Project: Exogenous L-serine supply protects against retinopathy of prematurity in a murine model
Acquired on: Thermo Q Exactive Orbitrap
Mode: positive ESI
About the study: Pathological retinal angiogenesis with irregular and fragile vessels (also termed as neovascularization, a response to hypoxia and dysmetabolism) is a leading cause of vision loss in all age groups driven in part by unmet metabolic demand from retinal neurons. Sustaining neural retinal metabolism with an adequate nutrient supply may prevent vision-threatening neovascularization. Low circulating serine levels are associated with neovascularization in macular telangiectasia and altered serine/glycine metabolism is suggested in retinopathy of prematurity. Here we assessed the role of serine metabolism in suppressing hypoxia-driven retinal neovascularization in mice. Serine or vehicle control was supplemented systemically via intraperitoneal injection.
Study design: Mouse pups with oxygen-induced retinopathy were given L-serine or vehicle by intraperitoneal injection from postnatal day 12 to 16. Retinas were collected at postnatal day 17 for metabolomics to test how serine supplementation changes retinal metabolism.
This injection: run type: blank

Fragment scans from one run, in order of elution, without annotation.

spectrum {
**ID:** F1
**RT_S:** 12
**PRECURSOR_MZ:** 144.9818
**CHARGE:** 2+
Ion m/z	intensity
59.427	9
60.447	14
62.030	23
62.096	8
62.569	9
62.930	100
63.186	9
63.532	10
64.661	9
78.337	10
84.427	12
121.966	66
133.967	9
144.982	29
}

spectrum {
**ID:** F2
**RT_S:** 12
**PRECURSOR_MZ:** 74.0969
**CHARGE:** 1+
Ion m/z	intensity
53.707	2
59.554	3
61.625	2
61.629	4
61.906	2
62.030	4
62.299	2
62.637	2
62.706	3
64.234	3
64.518	3
66.857	2
69.328	2
74.097	100
}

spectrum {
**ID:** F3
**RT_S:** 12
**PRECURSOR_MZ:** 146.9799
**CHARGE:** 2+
Ion m/z	intensity
60.063	35
61.229	25
62.029	34
62.705	27
63.116	23
63.812	28
64.092	23
64.928	100
78.338	42
84.429	25
88.435	26
100.624	27
123.964	72
146.980	40
}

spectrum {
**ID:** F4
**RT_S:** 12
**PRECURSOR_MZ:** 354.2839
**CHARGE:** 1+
Ion m/z	intensity
60.968	49
62.029	100
124.148	44
229.998	52
302.973	65
}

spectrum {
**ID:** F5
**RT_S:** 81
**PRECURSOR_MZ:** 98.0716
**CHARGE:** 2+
Ion m/z	intensity
56.050	52
59.052	54
60.968	59
61.908	63
62.027	53
62.030	100
63.116	56
64.234	53
78.305	54
78.338	88
84.262	52
84.428	77
88.435	77
115.508	54
}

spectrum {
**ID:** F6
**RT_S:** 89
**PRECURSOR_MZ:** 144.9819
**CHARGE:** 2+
Ion m/z	intensity
59.303	9
60.969	8
62.028	10
62.930	100
64.233	8
69.875	10
78.338	13
84.427	14
85.181	10
88.433	9
92.538	8
100.619	11
115.509	9
121.966	97
}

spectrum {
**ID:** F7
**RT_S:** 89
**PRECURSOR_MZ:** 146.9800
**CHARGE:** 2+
Ion m/z	intensity
56.752	24
61.100	34
63.392	20
64.928	100
69.034	47
69.368	19
69.849	21
69.901	22
78.336	28
80.516	21
84.427	29
91.207	19
100.618	19
123.965	92
}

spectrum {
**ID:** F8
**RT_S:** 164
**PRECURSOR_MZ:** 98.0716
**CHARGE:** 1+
Ion m/z	intensity
54.488	42
57.105	46
58.804	50
59.365	48
59.935	61
62.029	80
62.569	100
63.733	42
78.307	47
78.339	47
82.976	43
84.262	47
84.430	82
88.438	52
}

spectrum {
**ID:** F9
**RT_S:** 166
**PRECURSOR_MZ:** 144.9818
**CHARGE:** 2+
Ion m/z	intensity
57.622	7
60.255	8
60.448	11
61.893	7
62.030	8
62.842	9
62.930	100
69.875	7
78.338	12
83.163	10
84.426	11
88.438	11
115.512	8
121.966	87
}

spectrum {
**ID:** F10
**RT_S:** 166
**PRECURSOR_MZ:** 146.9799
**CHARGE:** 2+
Ion m/z	intensity
61.627	25
61.907	28
62.027	25
62.433	22
64.928	100
65.525	20
69.034	55
69.875	34
78.338	41
84.429	25
88.436	25
123.964	85
157.221	24
165.022	21
}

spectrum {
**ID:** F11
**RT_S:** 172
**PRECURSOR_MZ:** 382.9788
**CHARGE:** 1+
Ion m/z	intensity
56.987	10
59.935	12
62.030	19
128.053	17
133.965	10
211.003	100
276.109	10
302.973	13
382.978	29
}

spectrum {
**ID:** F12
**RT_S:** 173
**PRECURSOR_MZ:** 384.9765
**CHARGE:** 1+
Ion m/z	intensity
61.895	10
61.907	10
62.028	19
64.094	12
65.019	10
133.954	10
133.964	10
134.031	11
210.993	100
288.970	10
384.976	27
}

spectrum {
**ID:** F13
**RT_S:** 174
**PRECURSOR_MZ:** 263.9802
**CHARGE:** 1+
Ion m/z	intensity
56.051	3
60.968	4
62.027	5
62.930	5
69.071	11
71.991	3
84.081	5
128.053	10
133.963	4
164.013	24
189.975	12
222.955	5
240.965	100
263.981	19
}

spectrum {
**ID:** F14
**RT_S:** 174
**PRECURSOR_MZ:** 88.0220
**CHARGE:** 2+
Ion m/z	intensity
56.050	14
59.967	1
61.011	4
71.991	6
72.999	50
88.022	100
}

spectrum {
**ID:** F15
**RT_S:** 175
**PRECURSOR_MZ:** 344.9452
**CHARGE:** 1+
Ion m/z	intensity
59.051	18
62.030	18
63.950	16
69.012	16
69.071	22
71.991	17
88.022	80
128.053	38
133.961	17
179.130	16
203.940	17
213.827	40
213.851	25
344.945	100
}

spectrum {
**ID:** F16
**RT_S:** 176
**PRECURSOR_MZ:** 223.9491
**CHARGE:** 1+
Ion m/z	intensity
62.028	5
72.999	6
81.094	3
88.022	88
133.965	4
187.108	3
200.913	6
200.934	100
211.807	21
211.832	5
223.949	7
}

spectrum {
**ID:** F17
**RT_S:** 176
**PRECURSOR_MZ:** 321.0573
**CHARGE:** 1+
Ion m/z	intensity
58.927	41
62.028	54
128.052	32
133.961	36
152.850	27
215.222	44
215.244	100
}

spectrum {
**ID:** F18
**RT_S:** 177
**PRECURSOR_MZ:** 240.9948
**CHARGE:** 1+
Ion m/z	intensity
57.022	9
61.909	10
62.028	12
64.947	9
68.076	12
72.999	13
88.022	81
119.994	36
133.961	12
210.903	100
}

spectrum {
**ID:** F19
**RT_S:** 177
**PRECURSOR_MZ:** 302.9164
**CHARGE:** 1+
Ion m/z	intensity
56.050	3
60.968	2
62.028	4
72.999	9
88.022	100
201.941	7
}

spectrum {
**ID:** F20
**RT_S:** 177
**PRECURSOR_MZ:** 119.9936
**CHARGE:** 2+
Ion m/z	intensity
56.050	9
56.987	8
60.448	9
62.030	7
63.116	8
69.876	6
76.022	97
78.339	7
84.428	9
86.159	8
88.022	60
88.437	7
100.621	6
119.994	100
}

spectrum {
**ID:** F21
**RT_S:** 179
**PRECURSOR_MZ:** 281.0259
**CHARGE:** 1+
Ion m/z	intensity
58.066	13
60.969	11
61.895	13
62.031	27
67.922	13
128.053	23
129.918	13
212.071	100
}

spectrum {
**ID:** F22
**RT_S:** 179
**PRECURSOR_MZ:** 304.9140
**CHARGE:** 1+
Ion m/z	intensity
59.935	3
60.902	4
62.030	3
72.999	10
88.022	100
90.018	9
175.923	3
203.939	11
215.165	4
215.187	12
304.915	47
}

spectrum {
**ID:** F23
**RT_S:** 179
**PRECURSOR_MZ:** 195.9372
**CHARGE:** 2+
Ion m/z	intensity
58.927	12
60.191	14
60.320	13
62.029	17
62.570	16
69.877	13
78.339	14
84.428	15
88.022	20
88.438	21
119.994	100
157.223	13
214.764	38
218.659	12
}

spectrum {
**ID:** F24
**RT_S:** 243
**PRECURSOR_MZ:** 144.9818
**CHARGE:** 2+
Ion m/z	intensity
60.968	12
62.027	12
62.030	15
62.715	10
62.930	100
63.255	12
64.234	13
64.518	10
69.877	11
70.540	11
78.306	10
78.337	12
88.437	11
121.966	97
}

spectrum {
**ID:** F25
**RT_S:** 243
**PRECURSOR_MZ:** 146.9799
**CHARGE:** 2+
Ion m/z	intensity
61.099	26
61.361	32
64.094	24
64.928	100
69.034	51
69.875	23
78.309	23
78.337	28
84.426	19
84.431	22
88.435	26
88.858	20
100.618	21
123.964	91
}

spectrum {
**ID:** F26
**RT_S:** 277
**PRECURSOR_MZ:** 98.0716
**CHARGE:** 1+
Ion m/z	intensity
62.028	94
62.978	100
64.946	83
67.922	88
69.010	81
76.885	75
}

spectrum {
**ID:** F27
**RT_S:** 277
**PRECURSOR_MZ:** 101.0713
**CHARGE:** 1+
Ion m/z	intensity
56.752	55
58.309	63
58.679	58
59.061	78
60.838	92
61.231	52
61.629	88
62.029	85
62.706	61
63.532	52
77.808	50
78.337	100
84.428	92
88.437	71
}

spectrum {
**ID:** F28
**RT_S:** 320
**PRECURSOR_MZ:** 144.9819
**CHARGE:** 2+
Ion m/z	intensity
59.935	9
60.448	9
60.707	8
61.761	11
62.031	11
62.735	10
62.930	100
78.337	16
78.365	9
82.954	8
88.436	9
89.788	8
121.966	73
133.963	9
}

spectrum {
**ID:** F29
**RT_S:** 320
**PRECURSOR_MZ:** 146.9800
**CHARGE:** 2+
Ion m/z	intensity
54.033	20
59.998	23
61.494	30
62.030	39
63.342	20
64.092	20
64.928	75
69.034	67
78.339	27
88.438	21
89.786	19
123.965	100
133.960	24
165.022	26
}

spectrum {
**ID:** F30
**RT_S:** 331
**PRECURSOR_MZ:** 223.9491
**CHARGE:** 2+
Ion m/z	intensity
61.906	7
62.030	8
62.841	9
63.254	7
64.659	7
69.875	7
78.338	11
84.426	7
84.430	8
88.022	72
88.438	10
200.934	100
212.105	47
223.949	10
}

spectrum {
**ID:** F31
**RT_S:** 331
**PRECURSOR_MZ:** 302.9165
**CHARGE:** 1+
Ion m/z	intensity
61.895	16
62.029	9
80.877	8
88.022	100
152.126	8
201.941	14
212.095	72
277.251	8
}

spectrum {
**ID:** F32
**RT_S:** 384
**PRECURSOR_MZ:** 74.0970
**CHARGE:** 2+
Ion m/z	intensity
56.050	10
57.824	9
58.927	8
60.319	11
60.577	10
62.029	9
69.849	9
74.097	100
78.340	8
83.162	9
84.428	22
85.722	8
89.786	9
91.206	9
}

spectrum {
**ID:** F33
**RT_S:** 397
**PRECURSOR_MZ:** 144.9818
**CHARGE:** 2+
Ion m/z	intensity
59.808	10
61.494	10
62.930	98
67.160	10
78.336	16
84.430	13
86.252	9
88.431	11
88.860	12
100.617	10
121.578	8
121.966	100
144.983	9
157.215	10
}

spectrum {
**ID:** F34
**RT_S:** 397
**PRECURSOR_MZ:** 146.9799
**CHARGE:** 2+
Ion m/z	intensity
54.916	19
59.302	24
60.256	21
61.826	21
62.690	28
63.394	26
64.928	100
69.034	70
69.875	38
78.307	21
84.431	22
108.323	23
115.506	22
123.964	74
}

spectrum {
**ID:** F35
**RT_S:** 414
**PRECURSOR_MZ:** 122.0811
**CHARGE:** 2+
Ion m/z	intensity
56.050	100
57.034	49
58.926	66
60.706	56
61.495	72
62.029	86
67.313	56
69.873	58
78.337	58
88.433	55
90.969	55
92.416	52
96.707	50
133.960	64
}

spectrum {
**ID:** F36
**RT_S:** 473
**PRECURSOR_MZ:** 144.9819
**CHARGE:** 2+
Ion m/z	intensity
55.938	11
61.230	9
62.930	100
66.559	8
71.107	9
78.308	10
78.339	16
84.426	8
84.642	8
88.436	16
89.786	8
100.620	10
100.861	8
121.966	89
}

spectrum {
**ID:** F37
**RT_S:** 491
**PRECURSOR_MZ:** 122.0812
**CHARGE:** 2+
Ion m/z	intensity
56.050	100
57.034	49
60.707	41
61.627	30
61.895	28
62.028	50
62.713	28
69.875	30
78.337	37
84.424	34
88.435	40
100.619	30
104.071	65
122.081	36
}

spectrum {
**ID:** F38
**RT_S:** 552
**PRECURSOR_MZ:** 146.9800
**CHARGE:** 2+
Ion m/z	intensity
57.583	25
58.068	25
58.433	23
60.062	24
61.905	26
62.027	33
64.928	100
69.034	51
71.603	24
78.338	36
84.424	30
100.620	25
123.964	91
157.222	32
}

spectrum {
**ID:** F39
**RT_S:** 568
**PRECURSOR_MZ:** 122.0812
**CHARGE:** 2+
Ion m/z	intensity
56.050	100
59.303	34
60.319	28
60.707	32
62.298	35
64.092	27
69.874	38
78.339	46
79.147	28
84.425	39
88.435	44
104.071	36
133.966	38
134.030	31
}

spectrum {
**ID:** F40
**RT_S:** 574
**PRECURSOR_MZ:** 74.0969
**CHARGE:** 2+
Ion m/z	intensity
60.449	12
60.577	9
61.230	13
62.028	16
63.115	9
74.097	100
78.334	12
78.338	15
83.425	8
83.569	8
84.426	18
84.534	8
88.433	13
91.936	9
}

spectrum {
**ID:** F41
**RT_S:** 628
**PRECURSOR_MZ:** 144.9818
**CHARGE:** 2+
Ion m/z	intensity
56.987	10
59.428	12
60.448	15
61.230	12
62.024	9
62.163	12
62.930	100
78.338	15
84.422	10
87.268	10
88.434	14
121.966	93
133.964	16
157.215	12
}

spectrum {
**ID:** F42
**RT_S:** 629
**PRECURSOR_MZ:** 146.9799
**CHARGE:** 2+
Ion m/z	intensity
53.343	22
59.935	21
62.028	23
62.569	29
64.928	100
69.034	73
69.873	31
71.603	22
78.335	31
88.432	25
123.965	100
146.980	22
155.010	21
165.021	26
}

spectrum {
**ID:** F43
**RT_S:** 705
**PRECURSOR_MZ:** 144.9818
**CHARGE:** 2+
Ion m/z	intensity
50.937	10
59.302	9
62.026	10
62.930	98
63.811	17
66.709	10
78.127	9
78.338	11
83.369	9
84.422	17
88.432	10
121.966	100
143.235	9
155.548	9
}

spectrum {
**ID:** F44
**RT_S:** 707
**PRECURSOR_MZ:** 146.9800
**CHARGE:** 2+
Ion m/z	intensity
59.052	25
60.448	40
61.762	26
64.375	26
64.928	100
65.381	25
65.524	24
69.034	59
78.337	36
84.425	24
87.947	23
88.438	27
123.964	97
133.969	24
}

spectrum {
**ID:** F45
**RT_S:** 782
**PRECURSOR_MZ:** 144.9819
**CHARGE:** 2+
Ion m/z	intensity
59.177	16
60.062	16
60.838	14
62.930	100
64.093	15
68.232	14
69.875	12
78.339	18
84.424	17
84.429	13
88.435	15
121.966	95
133.962	13
157.223	13
}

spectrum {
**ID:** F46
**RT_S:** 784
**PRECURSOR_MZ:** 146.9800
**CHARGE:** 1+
Ion m/z	intensity
59.051	24
61.904	26
62.029	40
64.928	100
69.034	68
123.964	60
}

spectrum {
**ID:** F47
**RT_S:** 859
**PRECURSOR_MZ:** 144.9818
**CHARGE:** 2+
Ion m/z	intensity
56.988	13
59.302	15
60.447	15
62.028	24
62.930	95
66.113	12
69.875	13
78.337	18
86.823	13
88.431	12
88.437	14
121.966	100
157.215	14
164.728	12
}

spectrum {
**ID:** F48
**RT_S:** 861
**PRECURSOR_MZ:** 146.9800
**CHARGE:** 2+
Ion m/z	intensity
56.870	28
59.303	29
60.706	33
60.837	31
62.029	28
64.928	100
69.034	73
72.613	26
78.337	44
83.792	32
84.429	52
121.578	30
123.964	80
165.021	30
}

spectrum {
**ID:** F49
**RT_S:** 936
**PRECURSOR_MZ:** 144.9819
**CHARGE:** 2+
Ion m/z	intensity
55.052	11
58.805	12
59.179	11
60.577	16
62.029	20
62.930	89
65.672	13
69.737	11
69.877	13
77.499	12
78.339	16
88.437	17
121.966	100
133.957	12
}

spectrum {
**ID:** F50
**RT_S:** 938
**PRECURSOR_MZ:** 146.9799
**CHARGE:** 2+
Ion m/z	intensity
62.030	34
62.297	39
62.842	38
63.811	31
64.092	39
64.928	100
69.034	63
69.874	43
78.338	40
84.429	39
88.433	32
115.508	32
123.964	72
133.965	32
}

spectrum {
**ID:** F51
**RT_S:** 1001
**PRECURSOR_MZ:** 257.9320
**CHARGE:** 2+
Ion m/z	intensity
58.679	32
59.302	24
61.229	23
61.232	43
61.629	27
62.433	24
65.380	28
69.876	27
77.433	24
78.337	36
88.437	44
156.453	26
212.963	29
212.988	100
}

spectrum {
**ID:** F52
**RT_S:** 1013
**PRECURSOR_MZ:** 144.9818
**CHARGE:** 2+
Ion m/z	intensity
58.804	16
59.681	15
62.028	20
62.031	17
62.930	100
63.255	16
63.812	25
64.233	18
66.557	17
69.874	18
78.339	19
84.430	26
88.436	25
121.966	99
}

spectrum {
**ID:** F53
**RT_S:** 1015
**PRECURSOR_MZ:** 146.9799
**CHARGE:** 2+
Ion m/z	intensity
57.583	37
61.230	52
62.030	44
62.434	33
62.706	34
64.928	100
66.410	32
69.034	100
78.340	44
84.213	33
84.429	63
87.270	39
123.964	63
165.021	32
}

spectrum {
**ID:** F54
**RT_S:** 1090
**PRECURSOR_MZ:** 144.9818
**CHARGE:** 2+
Ion m/z	intensity
60.064	14
60.967	14
61.362	13
61.494	14
62.031	18
62.161	14
62.930	83
63.393	15
78.336	13
78.340	14
81.723	13
82.131	14
88.436	16
121.967	100
}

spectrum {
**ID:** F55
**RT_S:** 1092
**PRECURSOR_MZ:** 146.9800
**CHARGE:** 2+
Ion m/z	intensity
56.970	29
59.052	30
59.553	29
60.447	34
61.628	34
64.928	74
69.034	79
69.874	34
78.336	39
84.429	38
84.435	32
123.964	100
133.955	28
133.965	32
}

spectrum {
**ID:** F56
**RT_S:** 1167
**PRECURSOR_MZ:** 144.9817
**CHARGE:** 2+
Ion m/z	intensity
58.310	15
59.051	13
62.033	17
62.163	12
62.231	13
62.691	12
62.930	93
64.802	12
78.306	12
78.336	22
84.431	13
88.432	16
121.966	100
133.962	12
}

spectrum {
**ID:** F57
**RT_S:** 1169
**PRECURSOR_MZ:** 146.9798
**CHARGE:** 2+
Ion m/z	intensity
52.024	25
58.556	24
59.301	30
60.062	30
62.034	30
63.255	43
64.928	100
69.034	72
69.877	26
78.339	52
84.433	37
88.436	41
123.964	91
133.962	38
}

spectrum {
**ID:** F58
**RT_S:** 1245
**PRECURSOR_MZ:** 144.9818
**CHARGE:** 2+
Ion m/z	intensity
60.708	15
61.628	18
62.036	25
62.705	16
62.930	80
67.159	14
69.876	16
73.645	17
78.337	17
84.440	16
88.439	16
98.032	15
106.302	15
121.966	100
}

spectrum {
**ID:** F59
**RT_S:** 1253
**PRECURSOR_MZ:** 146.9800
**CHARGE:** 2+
Ion m/z	intensity
60.706	41
60.836	40
61.628	42
62.036	83
63.253	44
63.672	43
64.928	91
67.617	48
69.034	76
78.339	51
84.439	71
91.684	42
123.964	100
157.218	46
}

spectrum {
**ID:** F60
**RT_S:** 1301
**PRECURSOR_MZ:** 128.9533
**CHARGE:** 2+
Ion m/z	intensity
59.052	24
59.809	21
61.232	23
61.626	23
62.038	29
62.982	63
66.860	20
68.387	20
69.876	23
78.336	23
87.269	23
88.437	27
100.618	20
128.953	100
}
